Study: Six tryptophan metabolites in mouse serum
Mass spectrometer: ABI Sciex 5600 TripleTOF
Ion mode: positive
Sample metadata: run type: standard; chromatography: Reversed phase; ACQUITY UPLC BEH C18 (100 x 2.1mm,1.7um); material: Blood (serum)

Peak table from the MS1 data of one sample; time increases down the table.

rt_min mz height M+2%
2.81 127.039 1.4e2 -
2.81 170.998 1.2e2 -
2.81 304.893 1.0e2 -
2.81 111.967 5.7e1 -
2.81 593.154 3.6e1 -
2.81 206.104 3.6e1 -
2.81 167.106 3.0e1 -
2.85 437.344 3.1e1 -
2.89 88.075 3.3e1 -
2.89 86.061 1.9e1 -
2.94 156.042 1.0e2 -
2.94 253.835 5.9e1 -
2.94 140.961 4.3e1 -
2.94 141.090 3.1e1 -
2.98 400.173 6.4e1 -
3.02 386.152 1.0e2 -
3.02 234.098 7.8e1 -
3.02 62.866 6.9e1 -
3.02 77.343 6.7e1 -
3.02 377.090 6.4e1 -
3.02 521.138 5.1e1 -
3.02 113.939 4.7e1 -
3.02 277.859 4.3e1 -
3.02 333.812 4.0e1 -
3.07 361.234 1.8e2 -
3.07 53.845 1.5e2 -
3.07 160.075 1.2e2 -
3.07 372.107 1.2e2 -
3.07 261.124 9.0e1 -
3.07 195.099 7.8e1 -
3.07 219.172 6.6e1 -
3.07 227.065 6.2e1 -
3.07 80.049 5.4e1 -
3.07 89.507 5.3e1 -
3.11 358.202 2.4e2 -
3.11 393.298 1.4e2 -
3.11 372.100 1.1e2 -
3.11 215.127 1.0e2 -
3.11 178.124 9.2e1 -
3.11 69.994 8.4e1 -
3.11 131.118 7.9e1 -
3.11 519.144 7.8e1 -
3.11 225.916 7.3e1 -
3.11 183.073 6.6e1 -
3.11 199.096 5.9e1 -
3.11 69.013 5.7e1 -
3.11 221.153 5.1e1 -
3.11 179.107 4.6e1 -
3.11 139.112 4.5e1 -
3.11 67.021 3.7e1 -
3.11 63.997 2.8e1 -
3.15 122.096 1.1e2 -
3.15 331.815 5.2e1 -
3.15 205.085 4.9e1 -
3.15 353.869 3.4e1 -
3.20 385.314 7.1e1 -
3.20 181.927 5.1e1 -
3.24 55.008 1.8e2 -
3.24 193.122 4.9e1 -
3.24 217.860 4.6e1 -
3.24 231.083 4.3e1 -
3.24 53.939 4.2e1 -
3.24 108.080 3.8e1 -
3.24 144.065 3.5e1 -
3.24 246.863 3.2e1 -
3.24 174.955 2.7e1 -
3.28 217.105 9.7e2 -
3.28 195.122 1.1e2 -
3.28 240.181 1.1e2 -
3.28 348.888 6.9e1 -
3.28 187.072 6.6e1 -
3.28 292.104 6.1e1 -
3.28 355.111 5.9e1 -
3.28 250.188 5.1e1 -
3.28 253.909 4.8e1 -
3.28 564.200 3.6e1 -
3.28 301.077 3.1e1 -
3.28 145.050 2.7e1 -
3.33 122.964 4.2e2 -
3.33 293.855 1.2e2 -
3.33 307.861 8.0e1 -
3.33 336.128 7.5e1 -
3.33 241.253 7.0e1 -
3.33 437.346 5.9e1 -
3.33 276.120 5.8e1 -
3.33 212.052 4.9e1 -
3.33 349.061 4.0e1 -
3.37 281.051 6.6e1 -
3.37 138.971 4.2e1 -
3.37 310.852 3.6e1 -
3.37 297.084 2.9e1 -
3.41 255.059 4.2e2 -
3.41 413.266 2.3e2 -
3.41 249.184 2.1e2 -
3.41 297.105 1.3e2 -
3.41 202.048 1.2e2 -
3.41 177.055 8.8e1 -
3.41 197.081 7.4e1 -
3.41 136.062 7.0e1 -
3.41 359.204 6.9e1 -
3.41 223.907 6.3e1 -
3.41 223.067 5.5e1 -
3.41 228.086 4.7e1 -
3.41 120.969 4.0e1 -
3.46 81.937 9.9e1 -
3.46 351.100 6.3e1 -
3.46 201.076 4.5e1 -
3.46 277.127 3.9e1 -
3.50 136.074 3.7e1 -
3.50 116.107 3.0e1 -
3.54 146.060 9.5e2 -
3.58 160.039 8.0e2 -
3.58 304.963 5.7e2 -
3.58 132.044 3.8e2 -
3.58 250.009 2.9e2 -
3.58 299.984 2.9e2 -
3.58 220.025 2.6e2 -
3.58 204.029 1.6e2 -
3.58 157.083 1.3e2 -
3.58 172.956 6.2e1 -
3.58 139.074 4.2e1 -
3.58 116.972 2.7e1 -
3.63 191.935 1.5e2 -
3.63 371.314 1.2e2 -
3.63 355.107 1.0e2 -
3.63 118.939 9.6e1 -
3.63 237.147 9.4e1 -
3.63 140.991 9.3e1 -
3.63 137.963 9.2e1 -
3.63 253.179 8.6e1 -
3.63 310.208 7.2e1 -
3.63 285.881 6.9e1 -
3.63 125.986 6.1e1 -
3.63 126.970 3.5e1 -
3.67 140.068 5.6e2 -
3.67 386.150 1.7e2 -
3.67 182.984 8.3e1 -
3.67 229.141 8.2e1 -
3.67 285.280 8.0e1 -
3.67 223.096 5.6e1 -
3.67 335.864 4.1e1 -
3.67 80.049 2.8e1 -
3.71 387.847 2.2e2 -
3.71 117.959 6.7e1 -
3.71 195.101 6.2e1 -
3.71 76.486 5.4e1 -
3.71 144.066 5.3e1 -
3.71 279.160 5.0e1 -
3.71 108.080 3.9e1 -
3.71 111.043 2.0e1 -
3.76 233.079 7.5e1 -
3.76 241.882 6.2e1 -
3.80 184.059 1.5e2 -
3.80 180.065 1.0e2 -
3.80 141.070 9.6e1 -
3.80 185.115 9.1e1 -
3.80 109.943 8.3e1 -
3.80 151.110 6.4e1 -
3.80 113.942 5.0e1 -
3.80 123.044 3.5e1 -
3.84 181.083 7.7e1 -
3.84 67.998 3.2e1 -
3.84 153.055 3.1e1 -
3.89 261.131 8.1e2 -
3.89 284.206 3.3e2 -
3.89 171.100 1.6e2 -
3.89 275.161 9.8e1 -
3.89 285.883 7.7e1 -
3.89 110.960 7.7e1 -
3.89 206.947 6.3e1 -
3.89 170.096 5.7e1 -
3.89 146.935 4.3e1 -
3.93 393.292 1.5e2 -
3.93 55.011 1.5e2 -
3.93 187.922 1.0e2 -
3.93 121.064 5.5e1 -
3.93 209.945 4.8e1 -
3.93 179.066 4.5e1 -
3.97 157.083 8.0e2 -
3.97 141.092 4.1e1 -
4.02 161.013 1.2e2 -
4.06 162.055 8.0e2 -
4.06 194.075 5.8e2 -
4.06 228.026 4.6e2 -
4.06 145.048 3.7e2 -
4.06 279.094 2.5e2 -
4.06 371.101 1.9e2 -
4.06 160.040 1.7e2 -
4.06 197.087 1.7e2 -
4.06 341.092 1.4e2 -
4.06 62.866 1.1e2 -
4.06 102.091 8.8e1 -
4.06 201.077 7.8e1 -
4.06 124.086 7.7e1 -
4.06 445.117 5.8e1 -
4.10 181.086 1.7e2 -
4.10 245.893 1.4e2 -
4.10 131.970 1.4e2 -
4.10 390.012 1.3e2 -
4.15 186.956 4.2e2 -
4.15 253.181 9.6e1 -
4.15 225.110 9.0e1 -
4.15 387.575 7.4e1 -
4.15 67.021 7.1e1 -
4.15 123.079 4.8e1 -
4.15 123.055 4.8e1 -
4.19 114.091 3.9e2 -
4.19 185.114 3.4e2 -
4.28 332.095 2.6e2 -
4.28 536.168 2.0e2 -
4.28 436.342 1.7e2 -
4.28 361.232 1.3e2 -
4.28 134.081 9.8e1 -
4.28 183.074 7.6e1 -
4.28 386.152 7.4e1 -
4.28 384.250 7.4e1 -
4.28 234.096 6.5e1 -
4.28 195.120 5.9e1 -
4.28 131.118 5.4e1 -
4.28 91.053 5.0e1 -
4.32 245.081 7.1e1 -
4.32 331.817 5.0e1 -
4.36 142.961 1.3e2 -
4.36 126.962 1.2e2 -
4.36 197.080 7.5e1 -
4.36 286.830 7.1e1 -
4.36 253.910 6.4e1 -
4.36 127.038 5.8e1 -
4.36 219.902 3.7e1 -
4.40 275.890 1.9e2 -
4.40 363.075 1.7e2 -
4.40 355.109 1.4e2 -
4.40 327.078 1.2e2 -
4.40 109.944 1.0e2 -
4.40 294.863 1.0e2 -
4.40 73.944 8.6e1 -
4.40 177.056 7.8e1 -
4.40 172.954 7.1e1 -
4.40 199.169 7.1e1 -
4.40 141.934 6.9e1 -
4.40 117.959 6.8e1 -
4.40 285.878 6.3e1 -
4.40 69.007 6.2e1 -
4.45 125.964 6.5e1 -
4.45 139.987 3.8e1 -
4.49 328.234 3.9e2 -
4.49 118.939 2.3e1 -
4.53 257.147 1.1e2 -
4.53 237.147 6.2e1 -
4.53 313.879 5.5e1 -
4.53 67.998 5.4e1 -
4.53 285.280 5.0e1 -
4.53 199.095 4.1e1 -
4.53 285.884 3.7e1 -
4.53 275.855 3.4e1 -
4.58 304.890 2.5e2 -
4.58 173.079 2.5e2 -
4.58 207.062 2.2e2 -
4.58 309.205 2.0e2 -
4.58 140.990 1.8e2 -
4.58 185.081 1.2e2 -
4.58 241.252 1.0e2 -
4.58 158.095 8.2e1 -
4.58 77.343 8.2e1 -
4.58 78.999 6.6e1 -
4.58 138.972 6.6e1 -
4.58 286.991 6.3e1 -
4.58 221.154 5.5e1 -
4.58 280.100 4.7e1 -
4.62 206.099 3.3e1 -
4.66 130.159 3.1e2 -
4.66 183.099 7.9e1 -
4.66 169.087 5.7e1 -
4.66 213.111 5.6e1 -
4.66 186.981 5.0e1 -
4.66 228.085 4.7e1 -
4.66 157.085 4.6e1 -
4.66 274.091 4.3e1 -
4.71 361.235 8.7e1 -
4.71 229.144 6.1e1 -
4.71 136.061 5.7e1 -
4.71 274.094 4.8e1 -
4.71 187.921 4.3e1 -
4.75 205.085 4.7e1 -
4.75 216.925 4.6e1 -
4.79 519.137 6.7e1 -
4.79 400.166 5.9e1 -
4.79 204.098 4.2e1 -
4.79 240.093 3.7e1 -
4.79 69.044 3.3e1 -
4.84 215.127 8.1e1 -
4.84 419.313 4.5e1 -
4.84 182.984 4.2e1 -
4.84 218.109 4.2e1 -
4.84 295.854 4.1e1 -
4.84 223.988 3.8e1 -
4.84 140.960 3.7e1 -
4.84 416.373 3.7e1 -
4.84 377.090 3.7e1 -
4.84 177.054 3.3e1 -
4.84 193.918 3.1e1 -
4.84 250.188 2.9e1 -
4.88 273.167 6.5e1 -
4.88 285.880 5.6e1 -
4.88 153.091 4.0e1 -
4.88 240.091 3.3e1 -
4.92 235.168 1.1e2 -
4.92 253.180 9.8e1 -
4.92 314.147 8.1e1 -
4.92 281.051 5.5e1 -
4.92 160.963 5.5e1 -
4.92 193.121 5.1e1 -
4.92 271.265 4.8e1 -
4.92 349.061 4.7e1 -
4.92 155.001 4.7e1 -
4.92 178.122 4.4e1 -
4.92 146.934 4.2e1 -
4.92 91.054 3.5e1 -
4.97 115.075 1.4e2 -
4.97 241.884 6.6e1 -
4.97 304.894 4.4e1 -
4.97 437.346 4.1e1 -
5.01 245.892 5.9e1 -
5.01 265.181 5.6e1 -
5.01 181.925 4.2e1 -
5.01 174.955 3.2e1 -
5.01 135.081 3.1e1 -
5.05 327.201 3.2e2 -
5.05 301.142 7.7e1 -
5.05 213.146 3.5e1 -
5.05 267.120 3.3e1 -
5.05 227.088 3.0e1 -
5.05 191.102 2.8e1 -
5.10 386.151 6.4e1 -
5.10 280.099 5.4e1 -
5.10 310.207 4.6e1 -
5.10 187.924 4.4e1 -
5.10 197.116 4.3e1 -
5.10 187.073 3.4e1 -
5.14 222.076 1.7e2 -
5.14 261.131 8.9e1 -
5.14 176.071 6.6e1 -
5.14 123.967 2.4e1 -
5.18 171.099 1.6e2 -
5.18 244.057 1.5e2 -
5.18 536.169 1.1e2 -
5.18 138.975 8.3e1 -
5.18 83.940 8.0e1 -
5.18 195.122 6.4e1 -
5.18 225.914 5.0e1 -
5.18 351.098 4.8e1 -
5.18 90.507 4.0e1 -
5.18 135.926 3.6e1 -
5.22 157.967 6.2e1 -
5.22 144.065 3.5e1 -
5.22 123.098 3.4e1 -
5.27 195.100 1.5e2 -
5.27 348.889 1.2e2 -
5.27 140.991 7.8e1 -
5.27 67.022 7.4e1 -
5.27 301.075 7.3e1 -
5.27 259.115 7.1e1 -
5.27 185.924 7.0e1 -
5.27 211.094 6.1e1 -
5.27 181.084 5.9e1 -
5.27 251.124 5.1e1 -
5.31 457.265 3.1e2 -
5.31 128.107 3.9e1 -
5.31 120.969 3.5e1 -
5.31 164.920 3.3e1 -
5.35 392.288 2.1e2 -
5.35 183.962 1.4e2 -
5.35 199.169 9.1e1 -
5.35 225.109 8.5e1 -
5.35 359.204 6.4e1 -
5.40 336.129 2.3e2 -
5.40 313.144 2.1e2 -
5.40 234.098 9.6e1 -
5.40 445.118 7.9e1 -
5.40 131.968 6.7e1 -
5.40 148.933 6.5e1 -
5.40 362.241 6.3e1 -
5.40 139.987 5.4e1 -
5.40 188.940 4.6e1 -
5.40 101.963 4.2e1 -
5.40 116.107 4.0e1 -
5.44 68.993 2.3e2 -
5.44 55.010 1.8e2 -
5.48 118.086 5.3e2 -
5.48 215.125 2.0e2 -
5.48 154.966 6.9e1 -
5.48 169.084 5.3e1 -
5.48 52.005 4.3e1 -
5.48 171.149 3.0e1 -
5.53 297.089 1.1e2 -
5.53 249.110 7.6e1 -
5.53 223.094 7.1e1 -
5.53 373.098 6.0e1 -
5.53 256.079 5.9e1 -
5.53 416.372 5.4e1 -
